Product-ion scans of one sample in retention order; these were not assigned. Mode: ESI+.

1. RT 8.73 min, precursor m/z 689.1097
629.4108 [8]
629.7456 [6]
630.0775 [3]
634.0864 [2]
634.4216 [2]
634.7537 [2]
686.0846 [4]
686.4211 [5]
686.7570 [4]
689.1093 [100]

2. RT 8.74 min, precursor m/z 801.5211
175.1294 [1]
772.5244 [1]
781.4998 [2]
781.8345 [2]
782.1680 [1]
782.4985 [1]
797.9911 [1]
798.4854 [1]
801.5208 [100]

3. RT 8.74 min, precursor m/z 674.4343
614.7374 [3]
615.0712 [3]
615.4083 [2]
670.9527 [9]
671.4106 [6]
671.4512 [6]
671.7454 [8]
672.0796 [4]
672.4149 [3]
674.4332 [100]

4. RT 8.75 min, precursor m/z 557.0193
117.0893 [4]
123.0395 [6]
137.0545 [6]
165.0477 [4]
181.0800 [4]
193.0818 [5]
195.0943 [4]
447.2896 [4]
554.3676 [4]
557.0184 [100]

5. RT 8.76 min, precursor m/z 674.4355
614.7382 [3]
615.0733 [3]
670.9507 [6]
671.4128 [6]
671.4485 [5]
671.7442 [7]
672.0789 [6]
672.4182 [3]
672.9207 [2]
674.4343 [100]

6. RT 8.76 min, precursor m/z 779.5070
117.0897 [1]
375.1938 [1]
433.2411 [1]
722.1385 [1]
722.4717 [1]
750.5037 [1]
779.5075 [100]

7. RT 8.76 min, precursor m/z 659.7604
123.0392 [1]
505.3299 [1]
600.0575 [1]
605.4026 [1]
642.0605 [1]
656.7359 [10]
657.0701 [10]
657.4049 [7]
657.7348 [3]
659.7588 [100]

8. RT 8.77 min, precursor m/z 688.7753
117.0899 [3]
175.1302 [3]
389.2455 [4]
447.2906 [5]
505.3278 [4]
563.3712 [3]
621.4142 [3]
629.4155 [4]
629.7482 [6]
688.7744 [100]

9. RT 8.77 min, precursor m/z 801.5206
117.0883 [1]
752.1478 [1]
752.4796 [2]
752.8183 [1]
772.5170 [1]
781.4992 [8]
781.8329 [10]
782.1668 [5]
782.5034 [2]
801.5208 [100]

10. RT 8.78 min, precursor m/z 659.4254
123.0398 [1]
389.2473 [1]
604.7357 [1]
605.0690 [2]
642.3892 [1]
656.7365 [10]
657.0693 [10]
657.4046 [8]
657.7418 [2]
659.4239 [100]

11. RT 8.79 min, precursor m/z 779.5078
722.1360 [1]
722.4702 [2]
722.8032 [1]
750.5044 [2]
751.0140 [1]
752.8105 [1]
753.1499 [1]
753.4868 [1]
776.4861 [1]
779.5074 [100]

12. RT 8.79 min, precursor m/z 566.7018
117.0882 [1]
123.0404 [3]
151.0786 [1]
165.0497 [2]
193.0810 [2]
293.1330 [1]
389.2478 [1]
563.3615 [1]
564.0122 [2]
566.6997 [100]

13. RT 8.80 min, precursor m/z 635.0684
610.7250 [3]
612.7081 [2]
613.0468 [3]
613.3808 [3]
615.3980 [4]
615.7330 [4]
616.0657 [3]
631.4208 [2]
633.4081 [2]
635.0673 [100]

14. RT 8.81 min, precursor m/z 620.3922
331.9508 [4]
393.9680 [5]
413.9734 [5]
415.9675 [5]
455.9845 [8]
475.9897 [8]
477.9830 [13]
540.0010 [36]
558.0116 [10]
620.3911 [100]

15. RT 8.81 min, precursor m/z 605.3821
123.0397 [1]
200.9486 [2]
389.2454 [2]
581.3692 [1]
581.7089 [1]
586.0449 [2]
586.3824 [2]
603.1265 [2]
603.3831 [2]
605.3820 [100]

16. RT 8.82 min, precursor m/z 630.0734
123.0410 [2]
331.0982 [3]
389.2423 [1]
447.2893 [1]
612.7059 [1]
627.3840 [20]
627.7182 [17]
628.0529 [13]
628.3860 [7]
630.0726 [100]

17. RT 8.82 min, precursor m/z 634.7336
612.7119 [9]
613.0424 [12]
613.3743 [5]
615.3964 [12]
615.7328 [12]
616.0691 [6]
631.0765 [14]
631.4090 [16]
631.7451 [8]
634.7327 [100]

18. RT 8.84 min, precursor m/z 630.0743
117.0911 [1]
197.0813 [1]
331.1009 [1]
389.2466 [1]
612.7120 [1]
627.3845 [7]
627.7204 [9]
628.0544 [7]
628.3906 [6]
630.0732 [100]

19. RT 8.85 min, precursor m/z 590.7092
123.0399 [1]
197.0767 [1]
301.1468 [1]
333.1473 [1]
571.3707 [3]
571.7082 [1]
572.0416 [2]
587.3854 [1]
588.3632 [1]
590.7072 [100]

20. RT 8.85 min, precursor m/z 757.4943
697.7891 [1]
708.4585 [1]
708.7911 [1]
728.4908 [2]
728.9904 [2]
737.4739 [10]
737.8066 [9]
738.1421 [5]
738.4761 [2]
757.4951 [100]

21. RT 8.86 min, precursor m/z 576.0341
123.0387 [1]
209.0737 [1]
289.1246 [1]
347.1653 [1]
389.2475 [1]
405.2041 [1]
556.7027 [1]
557.0378 [1]
573.4419 [1]
576.0333 [100]

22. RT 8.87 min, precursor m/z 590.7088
123.0398 [2]
195.0965 [2]
211.0903 [1]
447.2903 [2]
571.3683 [3]
571.7090 [3]
587.3875 [2]
587.8679 [2]
588.3555 [2]
590.7083 [100]

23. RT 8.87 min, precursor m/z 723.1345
663.4380 [3]
663.7712 [3]
664.1120 [2]
668.1092 [1]
668.4470 [2]
668.7784 [1]
720.1110 [3]
720.4435 [4]
721.4840 [5]
723.1343 [100]

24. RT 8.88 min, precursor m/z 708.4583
648.7593 [2]
649.0946 [2]
649.4277 [2]
653.7675 [1]
705.4399 [3]
705.7676 [3]
706.1043 [3]
706.4554 [3]
706.7670 [1]
708.4583 [100]

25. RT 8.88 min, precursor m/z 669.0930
123.0409 [2]
615.4009 [2]
644.7504 [18]
645.0842 [22]
645.4208 [13]
645.7501 [4]
646.7302 [4]
647.0681 [3]
647.4011 [3]
669.0917 [100]

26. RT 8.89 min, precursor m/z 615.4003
117.0894 [1]
123.0389 [1]
181.0804 [1]
389.2468 [1]
447.2922 [1]
612.7123 [1]
613.0464 [2]
613.3367 [1]
613.3792 [1]
615.4009 [100]

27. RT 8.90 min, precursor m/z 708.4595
648.7627 [4]
649.0975 [3]
649.4306 [2]
649.7627 [1]
653.4368 [1]
705.4398 [4]
705.7752 [3]
706.1061 [2]
706.4412 [2]
708.4594 [100]

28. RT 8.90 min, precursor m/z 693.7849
634.0900 [2]
634.4200 [2]
634.7586 [1]
639.0985 [1]
690.7609 [4]
691.0938 [4]
691.4284 [4]
691.7656 [2]
692.0918 [1]
693.7831 [100]

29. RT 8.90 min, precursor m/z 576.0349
123.0394 [4]
137.0554 [2]
235.1290 [3]
389.2479 [2]
447.2844 [3]
556.7010 [2]
557.3651 [2]
573.2786 [2]
573.4316 [4]
576.0338 [100]

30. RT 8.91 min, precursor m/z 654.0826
617.4022 [1]
617.6393 [2]
617.8947 [2]
630.0762 [10]
630.4106 [13]
630.7448 [5]
632.0580 [2]
632.3973 [2]
635.0895 [2]
654.0825 [100]

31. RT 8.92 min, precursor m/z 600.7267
87.0429 [1]
133.0841 [1]
181.0819 [1]
329.1549 [1]
389.2502 [1]
447.2914 [1]
454.2809 [1]
505.3313 [1]
598.7031 [1]
600.7259 [100]

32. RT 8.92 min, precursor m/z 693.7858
634.0910 [1]
634.4267 [1]
638.7603 [1]
639.0972 [1]
690.7617 [4]
691.1008 [4]
691.4301 [2]
691.7560 [1]
692.0881 [1]
693.7846 [100]

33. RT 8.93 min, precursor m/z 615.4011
103.0382 [1]
123.0428 [1]
447.2878 [2]
595.3843 [2]
595.8826 [2]
596.1317 [1]
612.7197 [2]
613.0429 [2]
613.3832 [2]
615.4008 [100]

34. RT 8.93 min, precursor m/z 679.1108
200.9509 [1]
624.0829 [2]
675.9274 [2]
676.0881 [6]
676.1794 [2]
676.4225 [8]
676.7566 [3]
677.0872 [2]
677.4102 [1]
679.1087 [100]

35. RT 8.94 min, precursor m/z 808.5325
779.5318 [1]
786.1757 [5]
786.5096 [7]
786.8433 [7]
787.1769 [3]
787.5114 [1]
805.5023 [1]
806.1783 [1]
808.5316 [100]

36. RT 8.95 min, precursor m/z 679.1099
200.9512 [1]
675.9235 [2]
676.0867 [6]
676.1774 [4]
676.4249 [9]
676.6790 [2]
676.7570 [4]
677.0845 [2]
677.4139 [1]
679.1096 [100]

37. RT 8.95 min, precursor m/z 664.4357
117.0905 [1]
609.4108 [2]
609.7461 [1]
646.7420 [1]
661.4122 [10]
661.7461 [10]
662.0800 [6]
662.4146 [3]
662.7448 [1]
664.4338 [100]

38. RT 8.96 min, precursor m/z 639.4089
175.1295 [1]
615.4015 [3]
615.7377 [3]
617.3867 [2]
617.7180 [3]
620.0722 [3]
620.4090 [1]
620.7425 [1]
635.7473 [1]
639.4086 [100]

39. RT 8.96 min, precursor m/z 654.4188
620.4107 [2]
630.4121 [2]
632.0610 [4]
632.3943 [6]
632.7323 [3]
634.7500 [6]
635.0828 [2]
650.7617 [3]
651.0978 [3]
654.4185 [100]

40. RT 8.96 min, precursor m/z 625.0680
477.9884 [5]
540.0042 [12]
558.0163 [4]
600.7262 [4]
622.0279 [100]
623.0309 [18]
625.0670 [52]

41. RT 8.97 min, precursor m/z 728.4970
708.1289 [1]
708.4601 [1]
708.7953 [1]
710.1112 [1]
724.7851 [1]
725.1210 [2]
725.4553 [2]
725.7885 [1]
728.4969 [100]

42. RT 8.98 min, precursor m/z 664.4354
175.1327 [1]
609.4061 [1]
609.7439 [2]
610.0793 [1]
661.4130 [4]
661.7459 [3]
662.0825 [3]
662.4188 [1]
662.7354 [1]
664.4351 [100]

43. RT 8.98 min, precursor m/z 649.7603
389.2531 [1]
630.0772 [1]
632.0602 [2]
632.3931 [1]
646.7361 [10]
647.0694 [10]
647.4070 [8]
647.7380 [3]
648.0643 [2]
649.7592 [100]

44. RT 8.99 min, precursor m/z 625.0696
477.9881 [4]
540.0056 [14]
558.0153 [5]
622.0282 [100]
623.0305 [19]
625.0680 [59]

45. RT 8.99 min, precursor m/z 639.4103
117.0884 [3]
617.3846 [8]
617.7223 [8]
618.0550 [4]
620.0753 [5]
620.4085 [6]
635.7548 [9]
636.0886 [11]
636.4186 [4]
639.4091 [100]

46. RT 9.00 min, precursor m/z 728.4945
668.4473 [1]
708.1260 [1]
708.4590 [1]
724.7852 [1]
725.1169 [2]
725.4505 [2]
725.7874 [1]
726.1171 [1]
726.7872 [2]
728.4937 [100]

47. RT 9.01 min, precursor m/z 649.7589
117.0902 [1]
137.0579 [1]
631.9029 [1]
632.3967 [1]
646.7339 [5]
647.0688 [4]
647.4014 [2]
647.7325 [2]
648.0528 [2]
649.7568 [100]

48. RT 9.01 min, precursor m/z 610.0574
200.9501 [5]
586.0515 [2]
588.3688 [2]
590.7186 [3]
591.0608 [2]
591.3907 [2]
595.6307 [2]
606.6317 [2]
606.8824 [2]
610.0560 [100]

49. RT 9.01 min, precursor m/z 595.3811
123.0415 [1]
181.0811 [1]
252.8735 [1]
347.1689 [1]
447.2907 [1]
571.3745 [2]
571.7057 [2]
576.0458 [2]
576.3816 [1]
595.3811 [100]

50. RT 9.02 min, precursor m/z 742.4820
682.7835 [2]
683.1215 [2]
683.4545 [1]
687.7887 [1]
688.1111 [1]
695.7714 [1]
739.4611 [2]
739.7959 [2]
740.4642 [1]
742.4819 [100]

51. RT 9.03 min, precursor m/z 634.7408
117.0879 [1]
631.8940 [9]
632.0531 [4]
632.1434 [13]
632.3926 [14]
632.6462 [4]
632.7220 [3]
632.8991 [2]
633.1457 [2]
634.7406 [100]

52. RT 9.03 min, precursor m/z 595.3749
123.0385 [1]
184.8849 [1]
447.2857 [1]
505.3292 [1]
571.3693 [1]
571.7037 [1]
576.0394 [2]
576.3732 [1]
576.7014 [1]
595.3746 [100]

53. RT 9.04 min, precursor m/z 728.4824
668.1035 [2]
668.4388 [2]
668.7703 [1]
672.7775 [1]
707.4436 [1]
725.1107 [2]
725.4438 [2]
725.7750 [1]
726.7775 [8]
728.4807 [100]

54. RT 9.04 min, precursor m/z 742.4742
682.7796 [3]
683.1127 [3]
683.4478 [2]
695.4216 [1]
698.1083 [1]
739.4478 [2]
739.7843 [2]
740.1173 [1]
740.4543 [1]
742.4738 [100]

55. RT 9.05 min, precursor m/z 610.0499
123.0387 [5]
200.9484 [11]
447.2861 [4]
588.0274 [6]
588.3613 [8]
591.0481 [5]
606.3959 [5]
606.7270 [8]
607.0640 [3]
610.0483 [100]

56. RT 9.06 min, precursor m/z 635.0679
620.8777 [2]
621.1298 [2]
621.3807 [2]
631.8863 [9]
632.1366 [17]
632.3862 [13]
632.6351 [6]
632.8893 [4]
633.1382 [2]
635.0673 [100]

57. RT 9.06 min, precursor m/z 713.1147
653.4137 [1]
653.7542 [1]
666.4005 [1]
695.4185 [1]
710.0937 [3]
710.4279 [3]
710.7642 [3]
711.0890 [1]
711.4249 [1]
713.1148 [100]

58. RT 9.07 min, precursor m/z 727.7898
668.0941 [2]
668.4323 [2]
668.7621 [1]
707.4356 [1]
712.6875 [2]
724.7697 [1]
725.1040 [1]
725.4406 [1]
725.7663 [1]
727.7894 [100]

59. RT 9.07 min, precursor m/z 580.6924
137.0549 [1]
164.9159 [1]
197.0709 [1]
223.0891 [1]
331.2026 [2]
361.1760 [2]
419.2154 [2]
561.3528 [1]
561.6957 [1]
580.6920 [100]

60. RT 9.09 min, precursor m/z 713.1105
653.4119 [1]
658.7336 [1]
666.0620 [1]
695.4135 [1]
710.0880 [3]
710.4219 [2]
710.7505 [1]
711.0870 [1]
711.4093 [1]
713.1100 [100]

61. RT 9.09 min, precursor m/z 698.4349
651.3875 [1]
678.7590 [1]
680.7353 [1]
681.0706 [1]
695.4139 [4]
695.7461 [5]
696.0807 [4]
696.4145 [2]
696.7369 [1]
698.4346 [100]

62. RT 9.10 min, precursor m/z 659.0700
605.7117 [2]
634.7295 [18]
635.0629 [18]
635.3965 [12]
635.7307 [5]
636.0670 [2]
636.7116 [3]
637.0462 [4]
637.3839 [2]
659.0690 [100]

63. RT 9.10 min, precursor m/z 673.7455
649.4033 [9]
649.7379 [9]
650.0729 [4]
651.3870 [8]
651.7228 [9]
652.0573 [4]
654.0801 [4]
654.4086 [3]
670.0869 [3]
673.7444 [100]

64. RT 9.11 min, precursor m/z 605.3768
123.0373 [1]
200.9435 [1]
505.3064 [1]
563.3515 [1]
587.8552 [1]
602.6848 [1]
603.0225 [1]
603.3600 [1]
603.4316 [1]
605.3754 [100]

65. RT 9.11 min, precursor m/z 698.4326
679.4075 [1]
679.6599 [2]
679.9086 [1]
680.1623 [1]
695.4079 [3]
695.7443 [3]
696.0790 [2]
696.4008 [1]
696.7354 [1]
698.4312 [100]

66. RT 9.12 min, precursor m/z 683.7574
629.0692 [1]
666.0532 [1]
680.1586 [2]
680.4110 [1]
680.7346 [5]
681.0693 [5]
681.4016 [4]
681.7336 [2]
682.0660 [1]
683.7563 [100]

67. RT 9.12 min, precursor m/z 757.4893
698.0967 [1]
698.4321 [1]
712.7746 [1]
713.1049 [2]
713.4434 [1]
713.7760 [1]
757.4896 [100]

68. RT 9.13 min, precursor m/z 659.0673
634.7258 [5]
635.0618 [7]
635.3957 [3]
636.7079 [5]
637.0427 [6]
637.3772 [4]
639.3993 [3]
639.7336 [2]
657.3920 [6]
659.0656 [100]

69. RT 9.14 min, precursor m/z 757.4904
712.7719 [1]
713.1082 [1]
713.4434 [1]
757.4903 [100]

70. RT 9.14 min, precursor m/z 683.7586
628.7361 [1]
668.4007 [2]
668.6509 [2]
668.9017 [2]
680.1609 [2]
680.4127 [1]
680.7343 [2]
681.0687 [2]
681.4033 [2]
683.7576 [100]

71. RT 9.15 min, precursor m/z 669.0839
649.4014 [1]
649.7355 [1]
651.3832 [1]
666.0601 [6]
666.3962 [7]
666.7267 [4]
667.0616 [2]
667.3878 [1]
669.0825 [100]

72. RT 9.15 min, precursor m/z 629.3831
605.3774 [10]
605.7104 [10]
606.0450 [5]
606.3807 [2]
607.3589 [1]
609.8654 [2]
610.1193 [3]
610.3761 [4]
627.8706 [3]
629.3823 [100]

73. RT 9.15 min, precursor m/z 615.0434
590.7014 [12]
591.0373 [13]
591.3670 [5]
591.7068 [2]
595.3706 [2]
595.7080 [2]
598.8596 [3]
599.1130 [3]
599.3604 [2]
615.0422 [100]

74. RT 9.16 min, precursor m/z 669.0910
622.3754 [1]
651.3926 [1]
657.4055 [1]
657.6515 [1]
666.0663 [3]
666.4036 [3]
666.7364 [2]
667.0675 [1]
667.3909 [1]
669.0901 [100]

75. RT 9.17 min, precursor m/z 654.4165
634.7313 [1]
635.3917 [1]
636.7126 [1]
637.0524 [1]
651.3931 [6]
651.7277 [7]
652.0609 [3]
652.3950 [3]
652.7174 [1]
654.4152 [100]

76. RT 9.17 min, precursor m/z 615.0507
590.7062 [8]
591.0421 [7]
591.3782 [3]
595.3843 [1]
595.7136 [1]
598.8648 [1]
599.1199 [1]
599.3636 [1]
612.3846 [1]
615.0495 [100]

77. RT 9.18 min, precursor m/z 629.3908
605.3817 [6]
605.7164 [4]
607.3663 [4]
607.7036 [5]
609.8730 [2]
610.0573 [2]
610.1248 [2]
610.3838 [3]
627.8793 [3]
629.3901 [100]

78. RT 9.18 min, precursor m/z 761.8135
758.0006 [48]
758.5021 [72]
759.0038 [30]
759.5042 [9]
761.8123 [100]

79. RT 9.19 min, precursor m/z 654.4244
447.2818 [1]
635.4006 [1]
635.6470 [2]
635.9002 [1]
651.4036 [2]
651.7347 [2]
652.0744 [1]
652.3962 [1]
652.7384 [1]
654.4231 [100]

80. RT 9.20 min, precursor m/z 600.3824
123.0390 [1]
447.2842 [1]
576.0421 [4]
576.3780 [4]
576.7107 [3]
580.7126 [2]
581.0458 [1]
587.8653 [1]
598.8766 [8]
600.3826 [100]

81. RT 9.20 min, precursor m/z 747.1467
117.0882 [1]
389.2449 [1]
447.2859 [1]
621.4118 [1]
687.4512 [1]
687.7879 [1]
744.1208 [2]
744.4600 [2]
744.7904 [1]
747.1470 [100]

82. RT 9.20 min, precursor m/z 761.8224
702.4598 [2]
758.0103 [29]
758.5116 [44]
759.0134 [20]
759.5154 [7]
761.8220 [100]

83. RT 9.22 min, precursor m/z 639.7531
624.3962 [1]
624.6462 [1]
624.9005 [1]
636.1553 [3]
636.4063 [2]
636.6591 [1]
636.7317 [1]
637.0658 [1]
637.3992 [1]
639.7526 [100]

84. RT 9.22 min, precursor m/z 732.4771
673.1147 [1]
683.7759 [1]
685.7622 [1]
712.7975 [1]
716.2007 [1]
729.4539 [2]
729.7874 [3]
730.1204 [2]
730.4580 [1]
732.4764 [100]

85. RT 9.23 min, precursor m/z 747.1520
687.4560 [1]
687.7911 [1]
703.1274 [1]
726.7988 [1]
727.1325 [1]
727.2058 [1]
727.4619 [2]
744.1299 [1]
744.4595 [1]
747.1516 [100]

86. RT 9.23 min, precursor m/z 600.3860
123.0409 [3]
181.0817 [1]
447.2919 [1]
576.0467 [3]
576.3775 [3]
580.7181 [2]
581.0538 [1]
587.8782 [2]
598.8795 [8]
600.3858 [100]

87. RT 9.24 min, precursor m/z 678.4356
646.4133 [3]
646.6592 [3]
646.9103 [3]
654.0936 [52]
654.4275 [47]
654.7612 [28]
655.0961 [10]
655.4301 [4]
656.0787 [3]
678.4340 [100]

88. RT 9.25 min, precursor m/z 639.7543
624.3968 [2]
624.6490 [3]
624.8967 [2]
625.1492 [1]
635.9037 [1]
636.1578 [2]
636.4059 [2]
636.6570 [1]
637.3992 [1]
639.7534 [100]

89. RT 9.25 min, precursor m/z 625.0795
477.9872 [2]
540.0034 [6]
622.0259 [55]
623.0290 [9]
625.0782 [100]

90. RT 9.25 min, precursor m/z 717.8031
700.4395 [1]
705.1964 [1]
714.7773 [3]
715.1143 [3]
715.4500 [2]
715.7784 [1]
715.9530 [2]
716.1118 [1]
716.2044 [4]
717.8021 [100]

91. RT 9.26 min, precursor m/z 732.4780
688.4522 [1]
715.9525 [1]
716.2075 [1]
716.4550 [1]
716.7095 [1]
729.4583 [1]
729.7923 [1]
730.1235 [1]
730.4517 [1]
732.4778 [100]

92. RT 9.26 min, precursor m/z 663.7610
639.4191 [39]
639.7531 [46]
640.0889 [23]
640.4219 [11]
640.7552 [3]
646.4111 [3]
646.6616 [4]
646.9132 [4]
661.4391 [2]
663.7604 [100]

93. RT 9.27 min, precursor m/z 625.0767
477.9861 [2]
540.0024 [5]
622.0242 [41]
623.0268 [7]
625.0764 [100]

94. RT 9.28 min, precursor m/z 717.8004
704.9448 [1]
705.1965 [1]
705.4435 [1]
714.7766 [2]
715.1111 [2]
715.4518 [2]
715.9514 [2]
716.1077 [1]
716.2033 [3]
717.8002 [100]

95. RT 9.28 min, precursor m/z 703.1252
648.0986 [1]
648.4362 [1]
683.1819 [1]
683.4350 [1]
700.1014 [3]
700.4360 [4]
700.7707 [2]
701.1052 [1]
701.4289 [1]
703.1247 [100]

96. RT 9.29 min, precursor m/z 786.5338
732.1413 [1]
732.4756 [1]
761.4935 [1]
761.8263 [1]
762.1628 [1]
762.4955 [1]
763.4763 [1]
786.5333 [100]

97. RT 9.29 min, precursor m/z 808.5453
751.1609 [1]
761.4919 [1]
761.8264 [1]
762.1657 [1]
782.1783 [1]
804.8458 [1]
805.1819 [1]
805.5140 [1]
805.8414 [1]
808.5466 [100]

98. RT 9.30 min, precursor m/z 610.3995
200.9489 [2]
389.2430 [1]
447.2863 [1]
591.3745 [1]
591.6255 [1]
591.8701 [1]
610.3983 [100]

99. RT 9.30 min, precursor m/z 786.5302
766.1591 [1]
766.4924 [1]
766.8306 [1]
786.5300 [100]

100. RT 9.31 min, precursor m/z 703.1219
682.9274 [2]
683.1779 [2]
683.4318 [2]
683.6802 [1]
683.9319 [1]
700.0973 [1]
700.4321 [1]
700.7719 [1]
701.1033 [1]
703.1219 [100]

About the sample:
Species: Mus musculus
Acquired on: maXis
Preparation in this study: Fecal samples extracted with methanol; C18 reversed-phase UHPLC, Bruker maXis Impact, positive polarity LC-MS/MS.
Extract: methanol
Method: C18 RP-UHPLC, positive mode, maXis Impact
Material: feces
Title: SEED Mouse Fecal
Repository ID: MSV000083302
